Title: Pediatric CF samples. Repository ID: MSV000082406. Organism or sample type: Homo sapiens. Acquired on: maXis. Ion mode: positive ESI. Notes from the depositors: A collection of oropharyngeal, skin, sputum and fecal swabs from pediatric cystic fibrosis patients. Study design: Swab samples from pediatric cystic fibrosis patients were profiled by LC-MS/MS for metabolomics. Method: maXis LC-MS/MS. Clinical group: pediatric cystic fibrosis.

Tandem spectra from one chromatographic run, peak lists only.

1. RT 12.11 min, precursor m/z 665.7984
```text
663.552 <100>
233.173 <10>
621.421 <9>
175.134 <9>
117.092 <9>
291.217 <7>
447.293 <6>
157.102 <5>
365.132 <5>
505.340 <5>
273.187 <4>
445.277 <4>
186.121 <4>
331.213 <4>
215.145 <4>
```

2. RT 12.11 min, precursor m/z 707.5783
```text
365.136 <100>
707.578 <53>
366.139 <23>
311.291 <11>
312.308 <6>
705.526 <6>
309.277 <6>
313.301 <5>
367.146 <5>
158.963 <5>
```

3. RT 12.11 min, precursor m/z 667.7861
```text
665.562 <100>
664.558 <60>
667.784 <38>
447.294 <34>
621.423 <28>
117.094 <21>
563.378 <19>
448.293 <19>
365.137 <17>
291.213 <16>
561.365 <15>
233.172 <15>
503.323 <14>
389.242 <13>
438.289 <13>
619.401 <13>
506.346 <12>
648.112 <12>
505.337 <11>
313.198 <11>
115.073 <11>
497.322 <11>
325.192 <10>
175.140 <9>
437.279 <9>
624.419 <9>
525.351 <9>
663.527 <8>
390.256 <8>
158.121 <7>
611.903 <7>
438.792 <7>
565.381 <7>
```

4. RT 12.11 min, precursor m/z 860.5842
```text
792.601 <100>
793.595 <77>
857.646 <15>
794.603 <11>
858.617 <10>
814.615 <9>
309.275 <9>
291.153 <8>
680.616 <8>
373.211 <8>
858.701 <8>
384.377 <8>
856.603 <8>
447.904 <7>
723.626 <7>
487.292 <7>
311.288 <7>
577.379 <7>
461.965 <7>
540.444 <7>
148.933 <7>
117.090 <7>
591.486 <7>
433.321 <7>
542.446 <7>
696.641 <7>
495.278 <7>
98.072 <6>
137.101 <6>
180.115 <6>
228.950 <6>
704.607 <6>
157.129 <6>
234.193 <6>
247.128 <6>
193.993 <6>
```

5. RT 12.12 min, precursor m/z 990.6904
```text
988.690 <100>
987.705 <92>
990.694 <86>
987.215 <75>
988.208 <62>
987.747 <46>
159.143 <35>
175.134 <31>
157.123 <29>
233.173 <28>
737.498 <25>
989.185 <24>
447.307 <23>
505.356 <23>
621.402 <23>
244.166 <21>
986.739 <19>
215.163 <18>
302.203 <18>
912.649 <18>
679.467 <17>
245.167 <16>
157.106 <15>
389.257 <14>
206.143 <14>
388.281 <13>
738.502 <12>
187.130 <12>
661.443 <12>
532.402 <12>
313.200 <11>
337.241 <11>
851.571 <11>
127.080 <11>
432.969 <11>
264.192 <11>
```

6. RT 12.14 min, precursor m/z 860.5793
```text
792.597 <100>
793.604 <42>
794.623 <12>
857.633 <11>
795.593 <8>
214.119 <7>
857.692 <6>
858.638 <6>
680.607 <6>
265.190 <6>
279.230 <6>
207.095 <6>
858.600 <6>
138.094 <5>
564.383 <5>
149.058 <5>
299.233 <5>
521.371 <5>
226.949 <5>
243.219 <5>
502.858 <5>
199.146 <5>
208.108 <5>
245.146 <5>
815.567 <5>
167.142 <5>
367.129 <5>
209.159 <5>
275.132 <5>
643.491 <5>
254.181 <5>
559.349 <5>
793.535 <5>
111.117 <4>
361.277 <4>
422.363 <4>
```

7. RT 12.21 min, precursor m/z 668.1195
```text
665.561 <100>
664.554 <91>
668.118 <91>
505.335 <67>
447.292 <66>
389.250 <63>
186.123 <62>
175.132 <53>
233.176 <44>
467.306 <38>
666.564 <38>
365.134 <38>
563.369 <38>
117.089 <36>
564.376 <36>
525.348 <33>
621.417 <32>
438.286 <32>
291.220 <29>
467.813 <28>
313.194 <27>
496.328 <27>
331.207 <27>
409.263 <26>
583.893 <26>
561.363 <23>
506.331 <22>
115.075 <21>
108.085 <19>
602.509 <19>
325.196 <19>
429.283 <19>
438.780 <17>
495.323 <17>
```

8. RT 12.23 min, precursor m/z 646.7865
```text
337.104 <100>
643.474 <17>
255.223 <13>
117.092 <13>
644.492 <12>
563.374 <11>
621.412 <10>
175.140 <9>
157.122 <9>
389.257 <8>
505.333 <8>
249.106 <7>
363.187 <7>
292.215 <7>
223.094 <6>
332.226 <6>
409.268 <6>
317.173 <6>
87.043 <6>
297.277 <5>
526.334 <5>
186.115 <5>
342.868 <5>
400.246 <5>
391.164 <5>
526.386 <5>
157.095 <4>
554.359 <4>
400.947 <4>
195.123 <4>
233.112 <4>
377.322 <4>
273.180 <4>
363.259 <4>
249.140 <4>
319.198 <4>
```

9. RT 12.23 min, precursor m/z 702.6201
```text
309.279 <100>
365.134 <25>
310.280 <21>
311.288 <20>
283.263 <16>
699.544 <16>
631.465 <12>
391.242 <11>
226.953 <8>
282.281 <7>
700.570 <7>
161.131 <6>
309.382 <6>
361.229 <6>
331.230 <6>
340.307 <5>
403.243 <5>
698.556 <5>
359.218 <5>
393.289 <5>
417.268 <5>
291.268 <5>
313.271 <5>
387.238 <4>
475.379 <4>
430.905 <4>
245.139 <4>
117.093 <4>
301.140 <4>
87.042 <4>
233.089 <4>
362.933 <4>
444.242 <4>
389.337 <4>
702.621 <4>
```

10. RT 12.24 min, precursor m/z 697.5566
```text
697.556 <100>
695.573 <58>
226.950 <16>
358.190 <12>
385.198 <12>
415.275 <12>
631.469 <10>
345.213 <9>
293.207 <9>
247.172 <9>
437.475 <9>
135.081 <9>
471.381 <9>
255.230 <8>
413.313 <8>
383.394 <8>
413.267 <8>
622.747 <8>
631.420 <8>
653.449 <7>
672.449 <7>
681.431 <7>
132.086 <7>
218.917 <7>
289.097 <7>
416.272 <7>
163.146 <7>
414.312 <7>
151.115 <7>
249.262 <7>
632.466 <7>
184.117 <7>
424.375 <6>
100.113 <6>
253.089 <6>
357.270 <6>
```

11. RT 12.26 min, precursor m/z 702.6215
```text
309.278 <100>
365.138 <22>
699.506 <18>
310.285 <16>
631.462 <10>
285.009 <9>
361.228 <9>
233.074 <8>
318.162 <7>
362.923 <7>
85.102 <7>
489.850 <7>
311.288 <6>
389.236 <6>
327.218 <6>
401.222 <6>
377.233 <6>
343.230 <6>
632.466 <6>
635.464 <6>
391.231 <5>
173.132 <5>
667.481 <5>
531.369 <5>
664.604 <5>
219.205 <5>
616.500 <5>
418.267 <5>
226.075 <5>
412.279 <5>
175.091 <5>
423.328 <5>
365.066 <5>
349.189 <5>
576.496 <5>
688.616 <5>
```

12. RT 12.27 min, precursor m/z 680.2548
```text
365.135 <100>
337.103 <57>
366.141 <17>
338.105 <11>
```

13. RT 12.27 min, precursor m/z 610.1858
```text
309.277 <100>
355.069 <71>
239.095 <45>
285.006 <33>
221.086 <28>
303.020 <21>
300.059 <21>
419.002 <20>
419.993 <19>
299.067 <19>
356.071 <18>
264.261 <15>
269.001 <15>
286.013 <14>
344.978 <14>
345.975 <13>
200.950 <12>
607.534 <10>
240.097 <10>
329.208 <9>
608.149 <9>
415.031 <9>
416.034 <9>
167.057 <9>
357.068 <8>
434.048 <8>
400.978 <8>
125.098 <8>
247.202 <8>
327.280 <7>
268.107 <7>
489.055 <7>
373.086 <7>
133.100 <7>
400.946 <7>
552.452 <7>
```

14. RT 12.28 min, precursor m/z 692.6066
```text
255.231 <100>
283.262 <50>
667.794 <35>
667.453 <30>
297.275 <28>
256.237 <27>
668.119 <16>
199.141 <15>
668.457 <14>
689.568 <12>
284.264 <11>
298.279 <11>
505.344 <10>
667.377 <9>
131.070 <9>
642.424 <9>
690.507 <9>
203.178 <9>
526.353 <9>
377.231 <9>
526.569 <9>
668.788 <9>
403.235 <9>
689.526 <9>
338.158 <9>
669.114 <9>
185.162 <8>
239.150 <8>
675.574 <8>
380.243 <8>
394.723 <8>
690.573 <8>
96.089 <8>
163.087 <8>
383.229 <8>
183.098 <8>
```

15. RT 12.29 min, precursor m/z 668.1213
```text
668.122 <100>
447.295 <53>
505.331 <46>
175.133 <44>
563.373 <41>
389.253 <38>
665.560 <38>
621.415 <34>
409.264 <30>
664.558 <30>
496.329 <29>
244.165 <28>
438.284 <28>
233.175 <28>
380.247 <25>
117.091 <23>
467.307 <23>
622.419 <20>
186.126 <20>
273.185 <19>
525.352 <17>
496.830 <17>
371.238 <15>
666.578 <14>
302.206 <13>
438.787 <13>
525.853 <12>
291.215 <12>
506.340 <12>
564.390 <12>
157.123 <12>
234.179 <11>
157.105 <11>
365.138 <11>
215.146 <11>
554.868 <11>
```

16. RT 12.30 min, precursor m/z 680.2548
```text
365.134 <100>
337.102 <39>
366.138 <21>
338.106 <11>
283.261 <6>
```

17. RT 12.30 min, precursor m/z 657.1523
```text
309.277 <100>
310.279 <15>
655.528 <10>
115.076 <9>
233.172 <7>
563.374 <7>
447.292 <6>
175.134 <5>
311.289 <5>
654.538 <5>
371.244 <4>
```

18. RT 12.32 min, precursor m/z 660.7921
```text
309.278 <100>
233.174 <42>
175.132 <42>
117.091 <39>
447.295 <30>
563.377 <26>
310.284 <23>
389.249 <19>
505.334 <18>
621.419 <17>
311.294 <15>
291.216 <14>
115.074 <14>
157.121 <13>
483.360 <11>
658.584 <9>
425.312 <9>
313.198 <8>
108.086 <7>
622.422 <7>
561.352 <7>
157.105 <6>
371.241 <6>
506.334 <6>
262.195 <6>
100.085 <6>
541.390 <6>
448.300 <5>
349.268 <5>
215.158 <5>
234.177 <5>
407.299 <5>
215.148 <5>
445.273 <5>
331.204 <5>
564.373 <5>
```

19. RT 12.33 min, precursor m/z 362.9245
```text
105.033 <100>
163.075 <92>
243.096 <31>
106.035 <25>
158.966 <24>
164.081 <22>
90.977 <18>
145.032 <12>
360.250 <10>
361.224 <10>
119.089 <9>
```

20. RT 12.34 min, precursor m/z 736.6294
```text
255.230 <100>
283.262 <36>
736.640 <34>
256.239 <15>
397.289 <14>
734.582 <13>
233.169 <13>
175.131 <12>
397.386 <12>
734.630 <12>
297.276 <10>
133.086 <10>
177.127 <10>
733.566 <9>
284.263 <9>
299.265 <9>
733.607 <9>
735.042 <8>
455.364 <8>
365.139 <8>
298.278 <8>
349.255 <8>
518.430 <8>
498.897 <7>
149.099 <7>
226.958 <7>
515.365 <7>
117.096 <7>
667.458 <7>
203.177 <7>
239.142 <7>
399.298 <7>
158.961 <6>
617.494 <6>
234.178 <6>
137.137 <6>
```

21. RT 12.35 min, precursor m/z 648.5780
```text
337.103 <100>
338.109 <12>
255.232 <12>
283.265 <4>
```

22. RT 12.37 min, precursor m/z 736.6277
```text
255.232 <100>
283.266 <23>
133.084 <11>
297.273 <8>
256.235 <8>
117.090 <8>
97.099 <7>
284.236 <6>
205.195 <6>
283.301 <6>
233.178 <6>
734.669 <6>
711.814 <6>
294.942 <6>
273.168 <5>
158.965 <5>
679.475 <5>
271.241 <5>
176.140 <5>
135.079 <5>
294.233 <5>
424.352 <5>
563.366 <5>
152.116 <5>
119.091 <5>
189.025 <5>
455.341 <5>
361.240 <5>
411.360 <5>
729.013 <5>
399.178 <4>
488.304 <4>
135.100 <4>
421.224 <4>
667.437 <4>
123.078 <4>
```

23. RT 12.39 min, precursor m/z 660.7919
```text
309.276 <100>
175.132 <74>
233.172 <65>
621.416 <50>
117.090 <48>
447.292 <39>
505.331 <39>
389.249 <37>
563.378 <34>
291.216 <31>
115.076 <30>
157.121 <27>
186.120 <22>
311.294 <20>
309.223 <16>
310.279 <15>
506.337 <13>
622.420 <12>
331.244 <12>
234.176 <12>
302.206 <12>
251.185 <11>
331.205 <11>
166.129 <11>
99.081 <11>
619.401 <11>
349.255 <11>
87.042 <10>
158.124 <10>
564.381 <10>
367.268 <10>
313.197 <9>
173.118 <9>
448.301 <9>
244.161 <9>
483.353 <9>
```

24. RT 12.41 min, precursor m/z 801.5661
```text
175.133 <100>
233.172 <56>
291.217 <41>
117.091 <40>
563.378 <39>
496.337 <37>
799.617 <36>
115.074 <35>
186.122 <34>
679.470 <34>
737.505 <31>
389.248 <28>
157.119 <28>
799.586 <27>
244.164 <27>
506.335 <26>
621.417 <26>
273.191 <24>
525.339 <24>
305.867 <21>
795.556 <21>
505.340 <19>
738.504 <19>
158.122 <19>
554.873 <19>
438.292 <18>
667.981 <18>
349.257 <18>
447.289 <18>
137.103 <18>
554.376 <18>
309.280 <18>
699.472 <17>
383.253 <17>
390.252 <16>
708.433 <16>
```

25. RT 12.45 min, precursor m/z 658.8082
```text
309.279 <100>
175.134 <45>
311.295 <32>
157.119 <23>
447.295 <21>
563.377 <21>
233.172 <19>
115.077 <18>
310.287 <18>
117.093 <18>
655.526 <12>
215.164 <12>
367.270 <10>
621.408 <10>
656.523 <10>
118.093 <9>
313.199 <9>
415.816 <9>
331.233 <9>
438.287 <9>
397.376 <8>
389.247 <8>
291.225 <8>
505.328 <8>
347.252 <8>
283.261 <8>
481.851 <8>
561.363 <7>
244.160 <7>
380.244 <7>
409.258 <7>
616.467 <7>
467.805 <6>
523.386 <6>
353.306 <6>
309.224 <6>
```

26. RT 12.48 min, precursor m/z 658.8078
```text
309.277 <100>
117.092 <40>
311.291 <40>
233.175 <30>
175.133 <27>
310.277 <21>
291.215 <21>
621.415 <20>
157.122 <19>
186.121 <16>
563.372 <15>
447.290 <15>
99.074 <13>
505.326 <12>
389.254 <11>
541.392 <11>
407.301 <11>
216.921 <11>
500.375 <11>
561.371 <11>
108.087 <10>
273.184 <10>
331.207 <10>
362.258 <10>
616.471 <9>
355.269 <9>
593.523 <9>
371.238 <9>
656.529 <9>
553.360 <9>
349.282 <8>
655.500 <8>
345.195 <8>
365.769 <8>
284.264 <8>
255.159 <8>
```

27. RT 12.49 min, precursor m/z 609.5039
```text
609.502 <100>
607.498 <15>
239.091 <9>
125.141 <9>
185.095 <7>
255.231 <7>
295.188 <7>
337.099 <7>
313.235 <7>
309.285 <7>
271.244 <7>
606.515 <6>
267.004 <6>
295.156 <6>
289.228 <6>
284.264 <6>
151.147 <6>
409.775 <6>
381.074 <5>
283.263 <5>
111.081 <5>
167.051 <5>
226.965 <5>
256.237 <5>
303.216 <5>
239.135 <5>
481.888 <5>
267.155 <4>
284.241 <4>
267.113 <4>
311.230 <4>
595.581 <4>
```

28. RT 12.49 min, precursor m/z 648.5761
```text
337.103 <100>
255.232 <17>
338.108 <16>
256.237 <4>
```

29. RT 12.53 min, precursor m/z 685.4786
```text
117.092 <100>
175.132 <89>
683.556 <74>
563.370 <64>
445.273 <63>
677.442 <63>
682.550 <58>
496.331 <57>
683.505 <53>
408.752 <51>
291.206 <45>
679.473 <41>
621.410 <41>
316.238 <40>
680.463 <40>
561.361 <39>
108.082 <38>
387.239 <37>
106.047 <37>
368.241 <36>
664.630 <36>
179.146 <36>
373.241 <36>
438.786 <35>
505.334 <35>
115.074 <35>
389.246 <35>
366.138 <34>
525.830 <34>
562.353 <34>
611.922 <34>
359.743 <33>
422.002 <32>
447.282 <32>
329.197 <31>
423.365 <31>
```

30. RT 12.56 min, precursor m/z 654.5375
```text
337.105 <100>
338.107 <55>
651.554 <13>
317.170 <10>
652.552 <7>
654.543 <7>
339.111 <6>
309.275 <4>
```

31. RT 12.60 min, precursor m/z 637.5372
```text
637.532 <100>
365.133 <16>
158.962 <14>
635.518 <12>
325.198 <12>
284.269 <11>
285.274 <8>
366.139 <7>
285.178 <7>
337.107 <7>
635.475 <6>
309.276 <6>
507.274 <6>
95.047 <6>
430.273 <6>
178.998 <5>
323.202 <5>
215.994 <5>
283.270 <5>
95.083 <5>
591.464 <5>
282.276 <5>
153.089 <5>
193.041 <5>
355.210 <5>
234.899 <5>
357.204 <5>
261.110 <5>
140.124 <5>
231.211 <5>
381.257 <5>
177.155 <5>
417.253 <4>
338.083 <4>
343.190 <4>
265.192 <4>
```

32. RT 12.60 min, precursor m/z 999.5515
```text
337.104 <100>
338.107 <21>
685.434 <12>
686.443 <5>
```

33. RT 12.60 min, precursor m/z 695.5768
```text
695.585 <100>
255.231 <70>
256.235 <42>
283.260 <38>
692.570 <26>
226.951 <23>
281.263 <23>
635.526 <21>
411.256 <20>
693.589 <19>
89.058 <17>
692.614 <16>
582.883 <15>
425.367 <15>
119.089 <15>
413.297 <14>
414.266 <14>
281.189 <14>
628.424 <13>
345.232 <12>
451.845 <12>
113.095 <11>
450.912 <11>
552.382 <11>
607.420 <11>
284.278 <11>
341.188 <11>
371.222 <11>
387.249 <11>
627.412 <11>
660.964 <11>
344.228 <11>
380.241 <11>
370.350 <11>
394.894 <10>
693.120 <10>
```

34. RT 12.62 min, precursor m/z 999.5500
```text
337.103 <100>
338.106 <16>
685.435 <11>
686.443 <5>
```

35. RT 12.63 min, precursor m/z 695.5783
```text
695.577 <100>
255.231 <39>
693.565 <20>
256.236 <16>
283.263 <15>
551.331 <13>
627.420 <9>
97.103 <9>
359.232 <9>
218.147 <7>
467.305 <7>
284.266 <7>
359.183 <7>
437.307 <7>
162.061 <6>
608.406 <6>
327.266 <6>
352.213 <6>
627.340 <6>
181.114 <6>
408.276 <6>
311.171 <6>
660.613 <6>
163.152 <6>
627.501 <5>
179.064 <5>
273.216 <5>
365.141 <5>
508.431 <5>
555.459 <5>
201.121 <5>
297.284 <5>
527.438 <5>
261.225 <5>
663.366 <5>
259.170 <5>
```

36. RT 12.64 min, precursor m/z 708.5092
```text
365.132 <100>
551.324 <86>
607.388 <78>
663.449 <65>
495.266 <63>
552.329 <32>
608.387 <30>
366.138 <30>
664.452 <21>
439.205 <15>
496.270 <13>
665.463 <7>
609.402 <7>
361.230 <6>
687.481 <6>
183.098 <6>
497.265 <5>
311.289 <5>
159.117 <5>
297.168 <5>
654.330 <4>
706.630 <4>
690.518 <4>
210.130 <4>
552.644 <4>
309.688 <4>
```

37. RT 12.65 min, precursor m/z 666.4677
```text
607.390 <100>
663.453 <79>
551.326 <65>
608.391 <63>
664.454 <49>
447.293 <42>
495.263 <41>
175.133 <38>
663.547 <35>
505.331 <28>
552.331 <28>
117.090 <27>
563.378 <25>
233.177 <25>
389.249 <23>
621.420 <23>
438.287 <22>
664.564 <20>
186.126 <19>
609.399 <15>
157.123 <15>
291.214 <14>
331.211 <13>
496.271 <13>
115.075 <13>
448.294 <12>
467.302 <12>
244.167 <11>
496.329 <11>
506.331 <10>
302.203 <10>
157.099 <10>
390.252 <9>
313.200 <9>
622.417 <9>
503.316 <8>
```

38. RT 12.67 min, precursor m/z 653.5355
```text
337.103 <100>
653.528 <23>
338.107 <22>
651.551 <8>
```

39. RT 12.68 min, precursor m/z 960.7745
```text
309.276 <100>
960.768 <28>
310.280 <20>
957.691 <15>
337.107 <8>
441.352 <8>
221.145 <8>
226.961 <7>
870.639 <7>
335.296 <7>
494.280 <7>
897.690 <6>
793.600 <6>
824.679 <6>
425.267 <6>
265.258 <6>
279.234 <6>
158.965 <5>
563.424 <5>
105.068 <5>
958.699 <5>
267.202 <5>
369.170 <5>
362.924 <5>
163.154 <5>
299.191 <5>
958.763 <5>
572.475 <5>
139.072 <4>
137.094 <4>
235.139 <4>
174.933 <4>
823.598 <4>
245.125 <4>
599.921 <4>
107.085 <4>
```

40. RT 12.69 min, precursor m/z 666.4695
```text
607.394 <100>
663.546 <63>
551.329 <51>
663.451 <44>
447.290 <39>
664.552 <37>
495.266 <36>
664.452 <35>
233.172 <29>
175.133 <29>
621.418 <27>
505.334 <27>
608.391 <24>
313.197 <20>
244.164 <19>
117.089 <19>
564.378 <19>
609.394 <18>
409.267 <18>
563.380 <17>
553.328 <17>
552.337 <16>
115.077 <15>
389.253 <14>
371.241 <13>
506.325 <13>
351.226 <13>
186.122 <12>
438.294 <12>
365.133 <12>
390.252 <11>
197.112 <11>
215.142 <11>
157.123 <11>
448.295 <10>
409.769 <10>
```
